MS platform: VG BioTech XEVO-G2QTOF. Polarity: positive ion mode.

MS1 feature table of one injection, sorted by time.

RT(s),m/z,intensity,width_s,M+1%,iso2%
715,504.306,3.2e2,5,-,-
715,749.389,2.3e2,6,-,-
715,721.362,1.3e2,6,-,-
716,816.471,4.3e2,11,-,-
716,240.162,1.5e2,9,-,-
717,124.088,3.6e2,8,-,-
717,365.167,1.7e2,6,-,-
717,526.234,1.2e2,10,-,-
719,838.559,4.2e2,5,-,-
719,607.298,3.9e2,6,-,-
719,365.181,1.7e2,8,-,-
720,504.313,3.6e2,5,72,-
720,971.657,2.0e2,5,-,-
720,351.183,1.7e2,7,-,-
720,235.181,1.6e2,6,-,-
720,515.839,1.3e2,8,-,-
720,860.641,1.2e2,9,-,-
721,837.592,5.5e2,8,-,-
721,121.064,4.8e2,4,-,-
721,182.186,2.4e2,13,-,-
721,570.344,2.3e2,8,-,-
721,565.142,2.2e2,13,-,-
721,363.166,1.9e2,8,-,-
721,153.132,1.8e2,7,-,-
721,413.173,1.8e2,10,-,-
721,485.323,1.2e2,8,-,-
721,504.300,5.0e2,7,27,-
721,525.221,3.4e2,7,-,-
721,548.331,2.8e2,8,-,-
721,772.599,2.5e2,5,-,-
721,795.566,2.0e2,4,-,-
721,592.362,1.4e2,8,-,-
721,927.601,1.4e2,5,-,-
721,236.955,1.2e2,8,-,-
722,526.320,4.0e2,10,35,-
722,882.574,1.9e2,8,-,-
722,422.297,1.2e2,13,-,-
722,925.644,3.9e2,5,-,-
722,482.294,2.6e2,6,-,-
722,242.281,2.0e2,4,-,-
